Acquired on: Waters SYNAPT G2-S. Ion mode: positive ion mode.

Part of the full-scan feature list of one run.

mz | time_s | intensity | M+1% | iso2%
218.9284 | 62 | 1.4e3 | - | -
157.9664 | 62 | 1.4e3 | - | -
181.9334 | 62 | 1.2e3 | - | -
110.9762 | 62 | 9.1e2 | - | -
161.9611 | 62 | 6.7e2 | - | -
143.0021 | 62 | 6.6e2 | - | -
203.9716 | 62 | 6.5e2 | - | -
185.8835 | 62 | 6.4e2 | - | -
100.9913 | 62 | 4.9e2 | - | -
144.9824 | 62 | 3.8e2 | - | -
151.9226 | 66 | 2.3e3 | - | -
209.9276 | 66 | 1.9e3 | - | -
175.0479 | 66 | 1.1e3 | - | -
149.0189 | 66 | 8.9e2 | - | -
175.9760 | 66 | 7.6e2 | - | -
211.9428 | 66 | 5.4e2 | - | -
239.9387 | 66 | 5.1e2 | - | -
174.1274 | 66 | 3.4e2 | - | -
210.9432 | 66 | 1.9e2 | - | -
191.9553 | 66 | 1.5e2 | - | -
114.0913 | 71 | 1.5e3 | - | -
118.0657 | 71 | 1.1e3 | - | -
114.9691 | 71 | 9.4e2 | - | -
127.9803 | 71 | 3.7e2 | - | -
138.9907 | 71 | 3.1e2 | - | -
149.9541 | 71 | 2.6e2 | - | -
182.9621 | 71 | 2.1e2 | - | -
158.9747 | 71 | 1.9e2 | - | -
282.9931 | 71 | 1.8e2 | - | -
146.0605 | 74 | 2.5e3 | - | -
157.0840 | 74 | 1.9e3 | - | -
113.9765 | 74 | 1.9e3 | - | -
111.9846 | 74 | 1.6e3 | - | -
144.0809 | 74 | 1.1e3 | - | -
111.9688 | 74 | 8.4e2 | - | -
156.9750 | 74 | 7.1e2 | - | -
414.2677 | 74 | 5.6e2 | - | -
139.0084 | 74 | 5.4e2 | - | -
138.9641 | 74 | 5.2e2 | - | -
101.9647 | 74 | 5.2e2 | - | -
170.0602 | 74 | 4.8e2 | - | -
185.9863 | 74 | 4.5e2 | - | -
143.0734 | 74 | 3.3e2 | - | -
134.9428 | 74 | 3.2e2 | - | -
140.9615 | 74 | 3.1e2 | - | -
193.1300 | 74 | 2.9e2 | - | -
135.9460 | 74 | 2.1e2 | - | -
143.9814 | 74 | 1.8e2 | - | -
211.9792 | 74 | 1.8e2 | - | -
172.0401 | 74 | 1.8e2 | - | -
174.0343 | 79 | 2.2e3 | 12 | -
130.9794 | 79 | 1.2e3 | - | -
173.9309 | 79 | 8.3e2 | - | -
168.9259 | 79 | 6.4e2 | - | -
112.9678 | 79 | 5.9e2 | - | -
118.9433 | 79 | 5.1e2 | - | -
112.9889 | 79 | 4.6e2 | - | -
347.9991 | 79 | 3.5e2 | - | -
241.8829 | 79 | 3.4e2 | - | -
138.9884 | 79 | 3.1e2 | - | -
312.0692 | 79 | 2.6e2 | - | -
145.9557 | 79 | 2.1e2 | - | -
132.9049 | 79 | 1.7e2 | - | -
355.8926 | 79 | 1.2e2 | - | -
156.0237 | 82 | 8.5e2 | - | -
218.8675 | 82 | 7.4e2 | - | -
270.0218 | 82 | 6.0e2 | - | -
139.9635 | 82 | 5.2e2 | - | -
189.9463 | 82 | 5.0e2 | - | -
216.9417 | 82 | 3.8e2 | - | -
234.9513 | 82 | 3.6e2 | - | -
210.9637 | 82 | 3.4e2 | - | -
293.8577 | 82 | 2.6e2 | - | -
288.9227 | 82 | 2.5e2 | - | -
142.9803 | 82 | 2.5e2 | - | -
247.8844 | 82 | 2.4e2 | - | -
287.9157 | 82 | 2.4e2 | - | -
339.9232 | 82 | 2.2e2 | - | -
177.1262 | 82 | 2.2e2 | - | -
199.0207 | 82 | 1.9e2 | - | -
248.9016 | 82 | 1.9e2 | - | -
150.9146 | 87 | 1.5e3 | - | -
208.9567 | 87 | 6.2e2 | - | -
305.9527 | 87 | 6.1e2 | - | -
273.8908 | 87 | 3.9e2 | - | -
153.0076 | 87 | 3.8e2 | - | -
329.8472 | 87 | 3.1e2 | - | -
228.8911 | 87 | 2.8e2 | - | -
396.7923 | 87 | 2.7e2 | - | -
243.8980 | 87 | 2.6e2 | - | -
159.9685 | 87 | 2.5e2 | - | -
392.8138 | 87 | 2.1e2 | - | -
229.9002 | 90 | 1.6e3 | - | -
251.9062 | 90 | 8.1e2 | - | -
160.9651 | 90 | 7.4e2 | - | -
193.9383 | 90 | 4.4e2 | - | -
385.8380 | 90 | 4.4e2 | - | -
136.9315 | 90 | 2.9e2 | - | -
278.9837 | 90 | 2.5e2 | - | -
291.8675 | 90 | 2.4e2 | - | -
172.8621 | 90 | 2.3e2 | - | -
325.8664 | 90 | 2.0e2 | - | -
412.7623 | 90 | 1.7e2 | - | -
184.9697 | 90 | 1.6e2 | - | -
115.9829 | 90 | 1.6e2 | - | -
100.9322 | 94 | 1.1e3 | - | -
116.9750 | 94 | 8.5e2 | - | -
209.9389 | 94 | 5.1e2 | - | -
156.9627 | 94 | 3.3e2 | - | -
411.7538 | 94 | 2.8e2 | - | -
250.9906 | 94 | 2.6e2 | - | -
219.8983 | 94 | 2.5e2 | - | -
329.9875 | 94 | 2.5e2 | - | -
375.8484 | 94 | 1.8e2 | - | -
368.8371 | 94 | 1.7e2 | - | -
348.8845 | 94 | 1.5e2 | - | -
307.8607 | 99 | 7.4e2 | - | -
269.9071 | 99 | 5.6e2 | - | -
328.9682 | 99 | 5.2e2 | - | -
246.8957 | 99 | 4.8e2 | - | -
178.9094 | 99 | 4.2e2 | - | -
227.9045 | 99 | 2.0e2 | - | -
263.9072 | 99 | 2.0e2 | - | -
261.9442 | 99 | 1.7e2 | - | -
199.0271 | 99 | 1.7e2 | - | -
131.9739 | 99 | 1.7e2 | - | -
280.0946 | 99 | 1.3e2 | - | -
269.9133 | 102 | 1.0e3 | - | -
279.8643 | 102 | 7.8e2 | - | -
156.0040 | 102 | 5.9e2 | - | -
237.9593 | 102 | 5.4e2 | - | -
262.8573 | 102 | 4.5e2 | - | -
266.9137 | 102 | 3.9e2 | - | -
339.8330 | 102 | 2.1e2 | - | -
194.1177 | 107 | 1.8e3 | - | -
219.9358 | 107 | 7.1e2 | - | -
285.8818 | 107 | 4.1e2 | - | -
241.8851 | 107 | 3.9e2 | - | -
275.8897 | 107 | 2.8e2 | - | -
138.9733 | 107 | 2.3e2 | - | -
225.9102 | 107 | 1.6e2 | - | -
210.1100 | 107 | 1.5e2 | - | -
193.9307 | 110 | 4.8e2 | - | -
192.9506 | 110 | 4.5e2 | - | -
218.8652 | 110 | 4.4e2 | - | -
178.1238 | 110 | 3.5e2 | - | -
103.0545 | 115 | 2.2e3 | - | -
319.1347 | 115 | 2.1e3 | - | -
166.0862 | 115 | 1.7e3 | - | -
114.9639 | 115 | 7.0e2 | - | -
381.0837 | 115 | 5.8e2 | - | -
287.9194 | 115 | 4.5e2 | - | -
149.0601 | 115 | 2.1e2 | - | -
366.1083 | 115 | 1.9e2 | - | -
125.9732 | 115 | 1.9e2 | - | -
143.0383 | 118 | 9.6e2 | - | -
169.0189 | 118 | 7.8e2 | - | -
115.9790 | 118 | 3.6e2 | - | -
289.1285 | 122 | 6.8e2 | - | -
144.0811 | 127 | 2.5e3 | - | -
223.0938 | 127 | 1.3e3 | - | -
213.1101 | 127 | 1.2e3 | - | -
170.0615 | 127 | 1.0e3 | - | -
114.0916 | 127 | 9.3e2 | - | -
130.0657 | 127 | 5.2e2 | - | -
132.0805 | 127 | 3.9e2 | - | -
133.0648 | 127 | 3.2e2 | - | -
215.0884 | 127 | 2.9e2 | - | -
242.8825 | 127 | 2.1e2 | - | -
388.2538 | 130 | 2.1e3 | - | -
205.0913 | 130 | 1.7e3 | - | -
116.9687 | 130 | 1.5e3 | - | -
197.1290 | 130 | 1.4e3 | - | -
161.0651 | 130 | 1.2e3 | - | -
116.0709 | 130 | 6.7e2 | - | -
201.1104 | 130 | 5.5e2 | - | -
139.0523 | 130 | 4.7e2 | - | -
213.8903 | 130 | 4.2e2 | - | -
183.0995 | 130 | 3.9e2 | - | -
158.0964 | 130 | 2.9e2 | - | -
331.8870 | 130 | 2.6e2 | - | -
144.9821 | 130 | 2.6e2 | - | -
303.1400 | 130 | 2.3e2 | - | -
363.1976 | 135 | 2.4e3 | - | -
183.0783 | 135 | 1.5e3 | - | -
275.1461 | 135 | 1.2e3 | - | -
221.1384 | 135 | 7.8e2 | - | -
265.1633 | 135 | 6.5e2 | - | -
245.0990 | 135 | 5.2e2 | - | -
365.1010 | 135 | 3.5e2 | - | -
353.2175 | 135 | 3.0e2 | - | -
219.9289 | 135 | 3.0e2 | - | -
143.9818 | 135 | 2.8e2 | - | -
193.0840 | 135 | 2.3e2 | - | -
171.0993 | 138 | 1.1e3 | - | -
245.1358 | 138 | 9.2e2 | - | -
207.0630 | 138 | 7.6e2 | - | -
195.0991 | 138 | 6.1e2 | - | -
480.7541 | 138 | 3.0e2 | - | -
291.8576 | 138 | 2.4e2 | - | -
229.1077 | 138 | 2.1e2 | - | -
497.2353 | 143 | 2.1e3 | - | -
257.0999 | 143 | 1.1e3 | - | -
269.9099 | 147 | 9.9e2 | - | -
211.0936 | 147 | 6.3e2 | - | -
197.9132 | 147 | 5.9e2 | - | -
220.1115 | 147 | 5.2e2 | - | -
144.9925 | 147 | 2.6e2 | - | -
261.1284 | 147 | 2.6e2 | - | -
168.9173 | 147 | 2.1e2 | - | -
118.0656 | 150 | 1.1e3 | - | -
784.3979 | 150 | 8.2e2 | - | -
653.9992 | 150 | 6.6e2 | - | -
226.1449 | 150 | 6.1e2 | - | -
169.0868 | 150 | 5.7e2 | - | -
235.0936 | 150 | 3.6e2 | - | -
347.1695 | 150 | 3.3e2 | - | -
679.3364 | 150 | 3.2e2 | - | -
152.9230 | 150 | 3.1e2 | - | -
168.9231 | 150 | 3.0e2 | - | -
149.9534 | 150 | 2.7e2 | - | -
140.9919 | 150 | 2.7e2 | - | -
181.0537 | 150 | 2.5e2 | - | -
653.6513 | 150 | 2.5e2 | - | -
104.0093 | 150 | 2.3e2 | - | -
111.0443 | 150 | 2.1e2 | - | -
154.9904 | 150 | 2.0e2 | - | -
285.1307 | 155 | 2.0e3 | - | -
240.0087 | 155 | 1.7e3 | - | -
231.0604 | 155 | 1.7e3 | - | -
123.0808 | 155 | 1.6e3 | - | -
286.0145 | 155 | 1.2e3 | - | -
258.0181 | 155 | 1.2e3 | - | -
251.1256 | 155 | 8.7e2 | - | -
139.0066 | 155 | 4.7e2 | - | -
101.9646 | 155 | 2.9e2 | - | -
226.9534 | 155 | 2.2e2 | - | -
255.8779 | 155 | 2.2e2 | - | -
302.9172 | 158 | 2.0e3 | - | -
304.9146 | 158 | 1.5e3 | - | -
333.1880 | 158 | 1.4e3 | - | -
357.8963 | 158 | 1.0e3 | - | -
780.3940 | 158 | 9.4e2 | - | -
227.1286 | 158 | 5.3e2 | - | -
231.0055 | 158 | 3.9e2 | - | -
196.8871 | 158 | 3.4e2 | - | -
270.9461 | 158 | 2.7e2 | - | -
273.8884 | 158 | 2.5e2 | - | -
110.9611 | 158 | 2.1e2 | - | -
126.9611 | 158 | 2.1e2 | - | -
174.9389 | 158 | 1.4e2 | - | -
271.1142 | 163 | 6.2e2 | - | -
682.1694 | 163 | 5.8e2 | - | -
196.9145 | 163 | 5.5e2 | - | -
288.9212 | 163 | 3.5e2 | - | -
311.9334 | 163 | 3.0e2 | - | -
146.0608 | 166 | 9.6e2 | - | -
653.6626 | 166 | 6.8e2 | - | -
211.1443 | 166 | 6.8e2 | - | -
274.1379 | 166 | 6.4e2 | - | -
267.1205 | 166 | 4.4e2 | - | -
650.6533 | 166 | 4.3e2 | - | -
225.9129 | 166 | 2.8e2 | - | -
310.9360 | 166 | 2.4e2 | - | -
377.2154 | 171 | 9.2e2 | - | -
149.9070 | 171 | 8.9e2 | - | -
166.9587 | 171 | 4.2e2 | - | -
234.8630 | 171 | 3.2e2 | - | -
367.8255 | 171 | 2.8e2 | - | -
221.1166 | 171 | 2.5e2 | - | -
149.9271 | 171 | 2.3e2 | - | -
348.8866 | 171 | 1.6e2 | - | -
340.1775 | 175 | 2.0e3 | - | -
207.0990 | 175 | 4.8e2 | - | -
247.8888 | 175 | 3.8e2 | - | -
265.1046 | 175 | 3.6e2 | - | -
307.1516 | 175 | 3.0e2 | - | -
112.9767 | 175 | 1.4e2 | - | -
303.1770 | 178 | 7.1e2 | - | -
143.9814 | 178 | 3.8e2 | - | -
217.8592 | 178 | 2.8e2 | - | -
421.2390 | 183 | 5.5e2 | - | -
192.9327 | 183 | 4.6e2 | - | -
116.9616 | 183 | 1.5e2 | - | -
201.1126 | 186 | 1.8e3 | - | -
269.9111 | 186 | 1.5e3 | - | -
270.9078 | 186 | 6.0e2 | - | -
271.1509 | 186 | 5.7e2 | - | -
125.0599 | 186 | 3.9e2 | - | -
215.8893 | 186 | 3.3e2 | - | -
205.0830 | 186 | 3.2e2 | - | -
255.1213 | 186 | 3.1e2 | - | -
296.9068 | 186 | 2.8e2 | - | -
219.8981 | 186 | 2.5e2 | - | -
209.9422 | 191 | 6.2e2 | - | -
197.9171 | 191 | 5.0e2 | - | -
347.2015 | 191 | 5.0e2 | - | -
124.9557 | 191 | 4.8e2 | - | -
291.8583 | 191 | 4.3e2 | - | -
243.8847 | 191 | 3.8e2 | - | -
282.2211 | 191 | 3.6e2 | - | -
158.1179 | 191 | 3.3e2 | - | -
112.9674 | 191 | 2.9e2 | - | -
108.9617 | 191 | 2.3e2 | - | -
124.9764 | 191 | 2.0e2 | - | -
132.9537 | 191 | 1.8e2 | - | -
288.8650 | 191 | 1.7e2 | - | -
280.0950 | 191 | 1.5e2 | - | -
114.0906 | 191 | 1.1e2 | - | -
347.2054 | 194 | 7.5e2 | - | -
239.9585 | 194 | 2.6e2 | - | -
251.9073 | 194 | 2.6e2 | - | -
101.9583 | 194 | 2.2e2 | - | -
231.9599 | 194 | 2.2e2 | - | -
303.8862 | 194 | 1.7e2 | - | -
302.0786 | 194 | 1.5e2 | - | -
192.9277 | 199 | 5.3e2 | - | -
137.9644 | 199 | 3.6e2 | - | -
227.1241 | 199 | 3.5e2 | - | -
209.9469 | 199 | 3.4e2 | - | -
273.1669 | 203 | 2.5e3 | 19 | -
112.9561 | 203 | 2.4e3 | - | -
181.9331 | 203 | 1.6e3 | - | -
780.9935 | 203 | 8.2e2 | - | -
780.5896 | 203 | 4.5e2 | - | -
100.5105 | 203 | 3.8e2 | - | -
178.1231 | 203 | 2.2e2 | - | -
441.2977 | 203 | 2.2e2 | - | -
201.0734 | 203 | 1.9e2 | - | -
263.0875 | 206 | 1.3e3 | - | -
243.1198 | 206 | 9.1e2 | - | -
219.9308 | 206 | 4.4e2 | - | -
135.0445 | 206 | 4.3e2 | - | -
243.8933 | 206 | 2.5e2 | - | -
124.0874 | 206 | 2.5e2 | - | -
100.9322 | 206 | 1.9e2 | - | -
192.9213 | 206 | 1.8e2 | - | -
247.0945 | 206 | 1.8e2 | - | -
239.0893 | 211 | 2.7e3 | - | -
237.9371 | 211 | 5.9e2 | - | -
156.0424 | 211 | 5.7e2 | - | -
197.9142 | 211 | 5.6e2 | - | -
287.9201 | 211 | 5.2e2 | - | -
220.1117 | 211 | 4.9e2 | - | -
291.8630 | 211 | 3.9e2 | - | -
243.9012 | 211 | 2.7e2 | - | -
225.9136 | 211 | 2.6e2 | - | -
339.8322 | 211 | 2.2e2 | - | -
144.0803 | 211 | 2.0e2 | - | -
245.8766 | 211 | 1.4e2 | - | -
201.8876 | 214 | 5.9e2 | - | -
214.9176 | 214 | 4.6e2 | - | -
288.9212 | 214 | 4.2e2 | - | -
182.9627 | 214 | 3.1e2 | - | -
165.9222 | 214 | 3.1e2 | - | -
230.8906 | 214 | 3.1e2 | - | -
275.8919 | 214 | 2.8e2 | - | -
107.9602 | 214 | 1.4e2 | - | -
106.9925 | 214 | 1.2e2 | - | -
135.9924 | 219 | 8.3e2 | - | -
755.1167 | 219 | 6.2e2 | 88 | -
391.2306 | 219 | 4.9e2 | - | -
222.9574 | 219 | 4.4e2 | - | -
178.9096 | 219 | 2.8e2 | - | -
648.1692 | 219 | 1.6e2 | - | -
142.9667 | 222 | 1.3e3 | - | -
414.2658 | 222 | 5.3e2 | - | -
237.9341 | 222 | 4.6e2 | - | -
242.8903 | 222 | 4.6e2 | - | -
161.0973 | 222 | 2.9e2 | - | -
172.8618 | 222 | 2.1e2 | - | -
375.8519 | 222 | 2.1e2 | - | -
328.8774 | 222 | 1.9e2 | - | -
183.9177 | 222 | 1.4e2 | - | -
167.9174 | 227 | 2.6e3 | - | -
223.0941 | 227 | 1.7e3 | - | -
152.9224 | 227 | 3.0e2 | - | -
335.8660 | 227 | 2.8e2 | - | -
245.0625 | 227 | 2.6e2 | - | -
131.9743 | 227 | 2.3e2 | - | -
215.9772 | 227 | 2.3e2 | - | -
777.1953 | 227 | 2.2e2 | - | -
211.8948 | 227 | 1.3e2 | - | -
755.3643 | 231 | 8.1e2 | - | -
270.9121 | 231 | 7.0e2 | - | -
250.9542 | 231 | 5.2e2 | - | -
159.9582 | 231 | 4.5e2 | - | -
381.0782 | 231 | 3.9e2 | - | -
139.9646 | 231 | 2.9e2 | - | -
273.8557 | 231 | 2.5e2 | - | -
219.8953 | 231 | 2.4e2 | - | -
221.1173 | 231 | 2.2e2 | - | -
183.9315 | 231 | 1.6e2 | - | -
213.9226 | 234 | 7.3e2 | - | -
270.9046 | 234 | 6.0e2 | - | -
307.8666 | 234 | 3.6e2 | - | -
367.8286 | 234 | 3.5e2 | - | -
296.9050 | 234 | 3.4e2 | - | -
310.9363 | 234 | 3.3e2 | - | -
317.1930 | 234 | 2.7e2 | - | -
